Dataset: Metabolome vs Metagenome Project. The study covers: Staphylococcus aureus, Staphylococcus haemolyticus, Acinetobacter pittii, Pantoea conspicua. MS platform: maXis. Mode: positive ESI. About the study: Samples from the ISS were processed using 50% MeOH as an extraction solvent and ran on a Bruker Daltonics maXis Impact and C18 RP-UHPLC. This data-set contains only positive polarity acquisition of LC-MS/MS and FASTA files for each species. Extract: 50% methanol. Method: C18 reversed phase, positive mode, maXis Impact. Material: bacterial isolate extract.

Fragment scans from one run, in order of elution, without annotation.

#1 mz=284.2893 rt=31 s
m/z 284.2898=13, 240.0700=14, 229.0699=14, 215.0624=13, 209.0286=15, 183.1261=13, 180.0765=31, 174.9585=15, 169.0752=23, 154.0651=18, 152.0347=88, 151.0557=46, 150.0555=100, 140.0460=14, 136.0433=24, 135.0089=15, 134.0402=33, 120.0633=20, 118.0688=30, 112.0952=14, 112.0587=19, 110.0538=41

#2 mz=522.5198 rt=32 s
m/z 388.0837=16, 356.0920=21, 318.0703=19, 245.0791=19, 228.0592=18, 214.0423=21, 210.0639=16, 209.0604=61, 201.0942=27, 196.0315=18, 181.0704=79, 168.0402=59, 166.0596=39, 148.0391=32, 147.0889=20, 147.0545=35, 132.0809=14, 129.0830=22, 126.0358=29, 120.0636=30, 120.0261=100, 102.0390=20

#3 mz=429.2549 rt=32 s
m/z 265.0445=37, 244.0982=21, 240.0483=26, 219.1021=21, 215.1070=19, 211.0803=19, 203.1087=22, 181.0601=18, 171.0519=32, 166.0618=97, 150.0350=39, 149.0373=19, 148.0403=18, 144.0423=19, 130.0703=19, 129.0834=50, 121.0646=23, 120.0623=100, 120.0258=54, 118.0680=36, 115.0700=39, 110.0561=23

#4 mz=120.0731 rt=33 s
m/z 120.0725=12, 118.0786=22, 118.0568=16, 117.0488=8, 105.0543=4, 104.0498=16, 103.0460=100, 103.0198=4, 102.0387=22, 100.9361=4, 95.1014=5, 93.0652=10, 92.0507=8, 91.0470=44, 89.0328=5, 88.8660=4, 81.0299=5, 77.0328=29, 57.9639=4, 57.9337=4, 47.9113=4, 46.0150=4

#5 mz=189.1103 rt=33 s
m/z 189.1130=4, 170.0131=5, 131.0778=5, 130.0767=30, 129.0916=16, 126.0813=7, 121.0652=4, 120.0699=4, 112.0676=8, 112.0156=3, 102.0810=5, 95.0416=6, 86.0911=7, 85.0782=7, 85.0604=4, 84.0741=100

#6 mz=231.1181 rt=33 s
m/z 187.0715=5, 167.0755=3, 159.0813=4, 156.0630=3, 147.1019=5, 130.1020=5, 130.0778=18, 129.0924=6, 127.0846=5, 126.0816=41, 118.0780=8, 116.0633=6, 112.1036=4, 112.0681=4, 111.0830=4, 110.0622=6, 96.0770=3, 86.0891=14, 85.0786=10, 84.0745=100

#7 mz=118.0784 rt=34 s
m/z 118.0774=100, 104.8746=10, 103.0458=40, 102.0401=22, 101.0723=11, 92.0481=13, 91.0450=19, 80.0543=13

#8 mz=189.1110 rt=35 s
m/z 172.0135=3, 170.0134=5, 145.0635=4, 143.1116=3, 134.0840=3, 130.0757=32, 129.0931=9, 126.0801=5, 120.0782=3, 113.0516=5, 112.0661=15, 102.0434=3, 95.0397=13, 94.0558=3, 86.0894=4, 85.0772=19, 85.0598=5, 85.0350=4, 84.1008=5, 84.0749=100, 84.0297=4, 83.0595=4

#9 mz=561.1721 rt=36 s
m/z 561.1718=100, 543.1610=6, 490.1546=6, 489.1522=23, 471.1418=7, 460.1294=4, 388.1088=3, 341.0921=9, 340.0890=67, 318.1065=2, 268.0692=7, 251.0620=2, 250.0602=19, 244.0715=24, 226.0624=6, 190.0409=2, 168.0593=3, 148.0321=11, 129.0984=3, 126.0502=4, 125.0167=16, 113.0167=4

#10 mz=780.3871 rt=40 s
m/z 562.1915=10, 561.1904=32, 539.2048=6, 521.1982=10, 340.1037=4, 336.1270=4, 319.1215=19, 318.1189=100, 243.1877=13, 242.1871=76, 228.0869=22, 226.1651=3, 225.1600=22, 210.0773=4, 186.0766=3, 168.0654=39, 138.0551=10, 129.1020=3, 126.0545=24

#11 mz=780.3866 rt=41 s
m/z 563.1970=4, 562.1948=16, 561.1897=65, 539.2032=4, 521.1950=7, 400.1132=4, 340.0989=11, 320.1209=4, 319.1220=17, 318.1182=100, 243.1894=10, 242.1859=72, 228.0863=18, 225.1601=19, 210.0762=5, 195.1146=5, 186.0764=9, 168.0654=41, 138.0547=7, 129.1032=4, 126.0539=26, 108.0442=4

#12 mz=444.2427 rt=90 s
m/z 442.1758=37, 333.0514=49, 263.0714=35, 255.1041=39, 244.1298=73, 213.1220=100, 201.1209=35, 200.1106=45, 199.1076=80, 197.1242=53, 185.1269=60, 173.1283=71, 169.1354=39, 169.0959=34, 167.0792=47, 147.0760=63, 141.1026=42, 132.0662=47, 129.1012=56, 127.0894=37, 115.0857=37, 84.0816=45

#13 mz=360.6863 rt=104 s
m/z 358.1265=21, 274.1820=22, 245.0929=24, 231.0651=21, 226.1156=22, 225.1307=22, 215.0990=31, 209.0932=23, 199.1115=23, 189.1203=24, 184.1099=21, 178.0687=25, 170.0582=21, 156.0728=23, 130.1056=25, 130.0812=27, 129.1015=53, 123.0791=25, 116.0724=20, 110.0699=100, 84.0794=31, 84.0420=23

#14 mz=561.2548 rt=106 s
m/z 406.1632=7, 405.1653=43, 389.1501=5, 388.1460=17, 387.1532=42, 363.1645=5, 362.1587=42, 344.1479=37, 316.1541=6, 309.1082=11, 288.1043=6, 267.0853=16, 250.0760=12, 249.0754=100, 240.0708=19, 232.0639=6, 231.0649=75, 221.0786=5, 214.0598=6, 213.0545=35, 203.0708=5, 185.0601=6

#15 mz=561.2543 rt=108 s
m/z 406.1657=13, 405.1651=52, 388.1472=14, 387.1535=54, 370.1242=7, 363.1630=7, 362.1592=42, 344.1486=27, 316.1505=6, 309.1104=11, 298.1420=6, 267.0863=13, 250.0806=11, 249.0758=100, 240.0703=27, 232.0698=8, 231.0647=70, 221.0803=6, 213.0550=62, 185.0582=7, 132.1019=8, 129.1009=7

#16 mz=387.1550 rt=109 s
m/z 362.1576=22, 249.0760=96, 240.0710=75, 231.0670=88, 221.0790=57, 213.0563=100, 206.0732=20, 204.0349=17, 203.0694=46, 197.0897=19, 185.0611=44, 175.1101=18, 171.1121=21, 169.0589=32, 167.0490=31, 147.1132=19, 143.0172=20, 136.0745=19, 129.1052=24, 120.0783=19, 110.0693=26, 98.9942=19

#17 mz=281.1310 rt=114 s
m/z 249.0758=62, 231.0642=69, 221.0814=63, 213.0541=50, 203.0705=82, 187.0757=14, 185.0598=100, 171.0332=10, 169.0655=20, 167.0487=42, 143.0134=12, 142.0548=14, 133.1066=12, 132.0994=18, 129.1033=12, 124.9995=11, 116.9961=14, 115.0065=13, 114.9796=9, 98.9861=43, 86.0957=30, 81.9594=15

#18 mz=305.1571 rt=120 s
m/z 305.1558=100, 303.0575=9, 263.9053=8, 244.1652=10, 227.1377=14, 222.0927=7, 203.0155=8, 202.0894=7, 192.0545=9, 183.1490=7, 178.0741=12, 170.0623=7, 155.0831=8, 154.0862=7, 153.0700=8, 146.0909=8, 146.0590=9, 136.0731=11, 129.1022=20, 127.0846=12, 120.0794=8, 110.0936=9

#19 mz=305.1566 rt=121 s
m/z 305.1561=100, 267.1269=6, 244.1642=6, 225.1170=5, 195.0760=5, 181.1007=6, 178.0711=6, 175.1156=7, 173.0669=6, 159.0548=8, 158.0185=6, 156.0343=8, 144.1051=5, 136.0747=5, 133.0750=7, 130.0640=5, 129.1021=7, 127.0879=14, 120.0776=6, 115.0073=5, 84.0798=11, 80.0597=5

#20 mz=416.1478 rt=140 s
m/z 297.1086=9, 295.0922=13, 214.0703=7, 201.1225=7, 196.0625=5, 195.0781=5, 181.0972=8, 179.0755=6, 178.0721=100, 171.1105=6, 168.0654=19, 155.0807=5, 149.0566=10, 148.0592=8, 136.0592=11, 130.0508=10, 129.1037=6, 127.0845=5, 121.0506=5, 120.0442=29, 110.0720=6, 84.0439=8

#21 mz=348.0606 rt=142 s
m/z 305.0932=10, 295.0840=17, 246.0694=10, 201.1238=9, 185.0994=9, 178.0687=19, 177.0574=10, 176.0555=11, 168.0607=11, 161.0423=12, 152.0684=15, 150.0718=10, 149.0522=32, 148.0477=13, 144.0792=13, 138.0873=9, 136.0585=100, 134.0557=9, 130.0457=9, 120.0764=9, 120.0396=43, 110.0676=18

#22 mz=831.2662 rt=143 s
m/z 655.2117=8, 654.2050=19, 636.1970=4, 518.1643=4, 517.1629=11, 472.1445=6, 388.1235=4, 343.1031=5, 298.1046=5, 297.1013=28, 295.0853=8, 259.0851=3, 179.0702=9, 178.0678=100, 120.0404=12

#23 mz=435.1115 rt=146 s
m/z 433.2353=25, 426.0707=23, 295.0864=50, 286.1385=28, 269.0379=25, 239.0995=24, 209.0870=20, 198.1256=20, 195.1080=25, 178.0676=100, 175.1148=22, 171.0714=20, 155.0785=75, 143.0773=32, 136.9294=19, 136.0596=71, 130.0957=21, 129.0987=77, 120.0781=33, 120.0415=32, 110.0681=55, 84.0769=25

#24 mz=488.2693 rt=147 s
m/z 488.2675=76, 471.2411=14, 299.1024=20, 260.1768=54, 242.1671=24, 229.1000=46, 201.1076=100, 183.1348=16, 178.0571=15, 175.1045=15, 171.0633=18, 155.0694=21, 148.1028=17, 147.1011=83, 143.0715=15, 131.0789=14, 130.0782=38, 129.0920=79, 127.0778=20, 115.0776=29, 86.0892=27, 84.0770=19

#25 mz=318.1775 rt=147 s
m/z 275.1235=5, 260.1227=5, 188.1065=7, 186.1128=6, 186.0587=6, 166.0680=5, 165.0886=5, 159.1006=100, 152.0680=5, 139.0728=8, 129.0919=10, 125.0560=5, 120.0693=6, 115.0836=5, 114.0816=23, 114.0308=6, 111.0616=5, 110.0629=8, 96.0726=5, 87.0487=7, 86.0905=6, 84.0752=7

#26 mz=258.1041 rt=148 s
m/z 252.9395=4, 227.0717=4, 211.0543=4, 195.0975=6, 179.1006=6, 170.0402=4, 169.0503=6, 142.0542=5, 132.0713=5, 131.0584=7, 130.0550=100, 129.0944=5, 129.0555=4, 120.0726=9, 111.0482=6, 110.0640=10, 103.0471=10, 102.0371=5, 99.0497=4, 97.0690=8, 88.0327=4, 85.0306=4

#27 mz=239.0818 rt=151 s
m/z 239.0819=5, 222.0775=8, 221.1115=6, 221.0722=43, 204.0678=6, 203.0639=9, 194.0844=4, 193.0798=35, 179.0634=9, 175.1054=5, 175.0709=15, 165.0517=4, 161.0564=16, 151.0724=11, 149.0942=4, 148.0850=15, 147.0789=100, 134.0832=12, 134.0775=8, 133.0645=32, 120.0709=10, 119.0527=7

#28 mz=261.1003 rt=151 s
m/z 215.0996=7, 188.0926=4, 187.1070=16, 171.0571=4, 170.0811=13, 170.0543=15, 160.0979=13, 158.0812=5, 153.0549=4, 152.0439=6, 146.0446=4, 144.0683=4, 141.0909=4, 121.0712=8, 120.0699=100, 116.0590=8, 114.0435=6, 103.0439=19, 96.0341=4, 91.0449=12, 86.0528=8, 84.0728=6

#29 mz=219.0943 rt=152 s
m/z 174.0761=3, 147.0841=3, 146.0831=18, 131.0599=4, 129.0571=8, 128.0471=12, 121.0736=11, 120.0703=100, 118.0549=4, 113.0239=11, 105.0602=8, 104.0467=3, 103.0453=43, 93.0604=5, 91.0457=9, 85.0319=4

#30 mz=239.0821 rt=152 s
m/z 221.1112=7, 221.0724=26, 203.0656=10, 193.0804=32, 176.1105=4, 175.1075=16, 175.0711=13, 161.0553=7, 151.0710=8, 148.0926=9, 148.0880=8, 147.0795=100, 145.0686=4, 134.0719=9, 133.0641=40, 120.0707=7, 119.0514=12, 110.0627=4, 106.0561=8, 94.0563=6, 84.0751=4, 82.0574=5

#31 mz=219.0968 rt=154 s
m/z 160.0777=5, 147.0863=5, 146.0860=18, 145.0595=4, 131.0627=4, 131.0423=4, 129.0601=7, 128.0486=10, 121.0747=12, 120.0714=100, 119.0624=6, 118.0560=8, 114.0275=5, 113.0270=15, 105.0601=9, 104.0515=6, 103.0456=48, 103.0095=4, 94.0706=4, 93.0627=7, 91.0475=9, 84.0730=5

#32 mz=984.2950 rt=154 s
m/z 984.2955=65, 982.3726=11, 981.3868=13, 835.2445=14, 834.2456=28, 833.2411=97, 517.1365=21, 479.1512=14, 450.1479=15, 428.1379=10, 318.0987=28, 317.1129=30, 300.1034=20, 299.1031=100, 276.0869=15, 268.1042=11, 204.0701=18, 169.0562=12, 168.0518=34, 138.0448=18, 136.0491=14, 126.0447=15

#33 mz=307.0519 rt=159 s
m/z 307.0510=67, 242.0851=13, 241.0823=67, 213.0906=31, 204.0217=62, 186.0132=60, 183.9869=41, 177.0012=23, 158.9956=12, 148.0328=29, 141.0067=8, 136.0240=29, 124.0726=100, 123.0648=70, 122.0555=17, 121.0338=10, 120.0306=55, 108.0321=24, 96.0592=12, 95.0498=15, 93.0224=25, 92.0389=8

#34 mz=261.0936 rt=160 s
m/z 261.0948=11, 192.9715=9, 190.1002=33, 188.0873=7, 177.0016=13, 170.0759=16, 170.0491=77, 169.0400=11, 157.0821=9, 153.0494=8, 136.0601=48, 133.0533=17, 121.0689=15, 121.0502=8, 120.0668=100, 119.0364=20, 114.0407=21, 113.0220=11, 108.0400=12, 107.0374=69, 103.0414=22, 91.0429=15

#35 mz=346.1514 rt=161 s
m/z 268.0928=8, 201.0960=9, 197.1346=8, 197.0837=12, 187.0836=100, 170.0584=23, 169.0758=12, 152.0616=9, 142.0710=8, 141.0829=36, 140.0514=9, 136.0603=10, 129.0842=12, 128.0540=18, 120.0639=27, 119.0495=8, 116.0544=9, 116.0207=12, 110.0566=13, 103.0400=10, 86.0847=8, 84.0714=16

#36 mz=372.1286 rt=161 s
m/z 356.1138=25, 243.1001=52, 213.0568=25, 209.0811=41, 198.1034=26, 197.1021=47, 195.0523=44, 185.0715=30, 176.9982=31, 167.0598=100, 158.9918=30, 156.0541=27, 146.0397=29, 132.0845=50, 129.0849=77, 120.0643=27, 120.0393=26, 110.0573=29, 102.0404=56, 86.0852=39, 84.0688=47, 84.0335=64

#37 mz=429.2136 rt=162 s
m/z 298.1740=46, 280.1658=16, 279.0557=21, 261.0854=14, 245.1169=16, 197.1012=18, 195.0838=16, 185.1037=42, 171.0519=17, 167.0951=21, 155.0609=21, 134.0427=17, 132.0482=49, 130.0872=15, 129.0854=100, 129.0476=14, 127.0691=16, 120.0614=23, 119.0300=14, 115.0708=15, 110.0557=17, 84.0693=24

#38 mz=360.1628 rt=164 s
m/z 360.1635=12, 265.1262=3, 264.1193=17, 263.1180=100, 218.1205=3, 217.1161=25, 201.1068=4, 195.0977=4, 166.0735=6, 129.0914=4, 126.0447=5, 120.0709=23, 116.0606=12, 98.0515=9

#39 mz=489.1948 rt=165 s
m/z 392.1492=9, 263.1174=7, 246.0966=18, 245.0930=100, 218.1203=9, 217.1158=42, 211.1265=27, 201.1061=10, 183.1348=8, 171.0634=14, 159.0632=9, 155.0692=13, 148.0487=7, 143.1051=6, 136.0627=6, 129.0913=12, 127.0768=8, 120.0700=16, 115.0773=8, 110.0625=7, 102.0451=7, 86.0889=12

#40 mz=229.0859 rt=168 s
m/z 225.0429=14, 216.0471=11, 200.0616=24, 199.0595=35, 198.0457=18, 183.0924=12, 182.0531=27, 181.0505=100, 180.0435=12, 172.0623=12, 157.0561=11, 155.0453=24, 154.0441=37, 153.0393=18, 141.0085=11, 136.0612=10, 126.0324=12, 116.9178=10, 115.0334=19, 103.0378=17, 98.0085=47, 86.0817=15

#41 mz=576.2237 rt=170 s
m/z 370.1694=17, 242.0839=24, 227.0762=17, 226.0902=26, 209.0698=21, 200.1155=22, 187.0846=20, 187.0481=19, 181.0752=19, 171.0556=88, 159.0576=18, 155.0623=38, 143.1009=26, 143.0634=36, 141.0470=17, 136.0447=25, 129.0862=100, 127.0699=32, 120.0653=22, 115.0720=32, 102.0422=33, 86.0493=23

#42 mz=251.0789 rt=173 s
m/z 235.0947=12, 223.0718=11, 217.0936=10, 178.1213=12, 176.1020=31, 166.0484=11, 161.0937=16, 156.0676=10, 154.0739=10, 145.0710=17, 144.0683=26, 136.0633=22, 130.0531=10, 129.0906=34, 120.0694=37, 119.0610=12, 111.0850=10, 110.0618=100, 103.0446=42, 93.0355=11, 91.0472=13, 84.0734=22

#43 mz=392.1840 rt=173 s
m/z 371.2086=26, 295.1473=21, 281.0906=55, 247.0870=23, 235.0865=31, 233.1087=18, 215.1186=22, 211.1289=23, 209.0744=24, 201.1054=24, 183.1336=70, 166.0740=36, 159.0794=20, 147.0988=20, 141.0528=26, 136.0643=45, 129.0921=35, 120.0717=100, 112.0773=19, 112.0663=24, 110.0610=32, 93.0374=17

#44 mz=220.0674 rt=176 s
m/z 199.0481=4, 182.9855=4, 177.1098=5, 173.0718=8, 172.0717=28, 160.0856=4, 158.0349=4, 150.0361=32, 135.0064=9, 134.0175=8, 133.0118=100, 127.0760=8, 126.0711=73, 106.0311=11, 105.0219=4, 104.0363=79, 102.0391=14, 97.0676=4, 96.0657=26, 88.0196=6, 87.0137=5, 57.9730=4

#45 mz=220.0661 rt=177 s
m/z 173.0825=8, 172.0680=52, 151.0348=5, 150.0347=44, 149.9998=5, 149.0956=5, 135.0363=5, 135.0063=5, 134.0138=15, 133.0106=100, 127.0753=13, 126.0715=76, 106.0314=8, 104.9825=8, 104.0360=83, 103.0413=5, 102.0376=21, 96.0651=31, 95.9870=5, 87.0135=10, 85.0164=9, 82.9815=5

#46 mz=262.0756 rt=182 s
m/z 262.0762=100, 244.0659=4, 235.0667=9, 220.0776=4, 219.0739=21, 218.0634=12, 217.0588=65, 216.0500=5, 190.0493=2, 120.0700=3

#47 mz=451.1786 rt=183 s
m/z 451.1735=31, 349.1429=26, 301.0921=23, 265.1323=23, 241.1112=32, 239.0681=23, 189.0714=28, 187.0553=84, 183.0966=24, 181.0835=31, 169.0814=27, 166.0747=36, 159.0641=100, 155.0699=25, 142.0366=24, 141.0517=24, 136.0652=25, 129.0907=81, 120.0704=84, 102.0471=36, 86.0883=38, 83.0541=23

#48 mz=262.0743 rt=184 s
m/z 262.0747=100, 244.0651=5, 235.0659=10, 234.0827=3, 220.0740=5, 219.0724=15, 218.0613=12, 217.0570=59, 216.0491=4, 207.0727=3, 190.0484=3, 120.0712=4, 103.0433=2

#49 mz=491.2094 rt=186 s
m/z 264.1206=10, 263.1174=53, 246.1116=23, 245.1089=100, 229.0992=5, 217.1157=12, 201.1064=11, 181.0807=6, 166.0717=3, 154.0611=11, 148.0666=3, 129.0909=4, 120.0707=18, 110.0607=3, 86.0885=4

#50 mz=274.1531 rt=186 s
m/z 217.0879=19, 216.0348=17, 211.1250=17, 203.0470=21, 187.1113=23, 175.0750=18, 174.0390=23, 173.0540=22, 152.9790=20, 149.0121=16, 144.0706=17, 143.0668=29, 132.0901=26, 130.0536=25, 129.0936=22, 120.0724=21, 116.0767=24, 116.0599=26, 115.0760=100, 111.0693=18, 103.0453=22, 84.0775=25

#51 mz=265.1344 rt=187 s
m/z 249.0681=4, 166.0728=14, 154.0735=3, 149.0493=3, 144.0694=12, 136.0491=6, 131.0380=8, 121.0738=11, 120.0714=100, 107.0409=5, 103.0468=7, 93.0635=4

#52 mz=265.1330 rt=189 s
m/z 249.1348=5, 219.0670=5, 217.0600=7, 202.0485=5, 181.0596=16, 174.0951=4, 169.0689=4, 167.0546=4, 166.0733=17, 149.0503=6, 144.0686=11, 131.0457=5, 130.0565=4, 121.0718=12, 120.0703=100, 110.0626=5, 108.0385=4, 107.0389=8, 104.0509=5, 103.0441=7, 96.0740=4, 75.9419=4

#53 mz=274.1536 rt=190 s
m/z 239.9909=14, 212.1263=6, 212.0019=6, 211.9980=7, 211.1262=16, 201.0817=5, 185.1486=4, 170.0447=5, 155.1071=5, 143.0698=26, 135.0812=5, 132.0921=7, 129.0906=4, 127.0765=6, 120.0704=6, 116.0781=5, 115.0768=100, 110.0620=5, 103.0451=5, 98.0528=6, 91.0449=5, 86.0897=13

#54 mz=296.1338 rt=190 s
m/z 296.1330=68, 253.1266=14, 250.1340=10, 248.1185=9, 245.0208=8, 208.0450=13, 207.0540=8, 202.0938=14, 199.0231=8, 195.0231=8, 184.0605=10, 183.0963=11, 183.0594=100, 166.0439=9, 154.0734=11, 147.0643=10, 145.0377=8, 140.0572=45, 137.0950=16, 134.0454=9, 130.0534=8, 120.0689=17

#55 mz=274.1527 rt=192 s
m/z 239.9926=30, 222.0224=19, 211.9960=20, 211.1264=20, 187.0090=13, 182.1221=17, 181.1166=24, 159.0671=13, 155.1055=18, 152.0555=13, 149.9962=12, 146.0805=18, 143.0659=15, 139.0479=13, 137.0475=13, 135.0789=16, 132.0873=15, 130.0524=16, 127.0736=19, 115.0764=100, 115.0411=15, 91.0463=98

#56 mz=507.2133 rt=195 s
m/z 489.2027=25, 378.1630=13, 377.1588=51, 360.1337=30, 359.1021=16, 342.1244=13, 333.1424=17, 332.1409=100, 272.0771=10, 271.0935=15, 264.0840=16, 261.1078=12, 247.0578=31, 243.0992=14, 229.0481=48, 176.0255=14, 166.0760=20, 158.0154=20, 149.0630=18, 132.0928=14, 129.0921=12, 120.0714=13

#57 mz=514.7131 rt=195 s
m/z 502.2144=14, 422.2104=7, 309.1324=15, 308.1403=8, 274.0840=12, 268.1471=9, 235.0762=24, 217.0677=9, 213.0906=17, 212.0889=100, 211.1296=15, 203.0532=15, 195.0634=12, 184.0952=19, 183.1367=43, 175.0594=15, 167.0703=22, 157.0496=17, 148.0501=46, 130.0414=14, 129.0929=10, 86.0897=19

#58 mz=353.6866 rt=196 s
m/z 321.0546=11, 233.1460=5, 229.1019=23, 219.1358=5, 219.0964=5, 218.1362=28, 202.1135=9, 201.1103=89, 191.1054=10, 183.1008=8, 166.0747=4, 156.0916=25, 147.1012=18, 141.0927=9, 130.0777=25, 130.0414=6, 129.0929=17, 121.0762=6, 120.0723=100, 103.0466=8, 86.0907=23, 84.0736=9

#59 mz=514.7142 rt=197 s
m/z 502.2159=20, 419.1627=29, 235.0757=26, 213.0898=22, 212.0896=100, 211.1320=19, 195.0651=19, 187.0943=17, 184.0960=25, 183.1374=41, 171.0667=20, 167.0692=49, 157.0497=24, 156.0664=17, 155.0688=27, 148.0503=63, 143.1061=37, 130.0412=28, 129.0940=48, 120.0733=36, 110.0632=64, 86.0910=35

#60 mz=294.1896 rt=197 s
m/z 274.0930=12, 260.1771=24, 243.1560=23, 207.0669=12, 187.1322=36, 182.0660=11, 169.1184=14, 147.0999=22, 143.1111=19, 142.1157=19, 132.0732=13, 130.0797=15, 129.0937=100, 126.0784=14, 124.1035=17, 122.0888=12, 120.0741=17, 101.0965=13, 86.0901=31, 85.0779=12, 84.0747=51, 84.0377=16
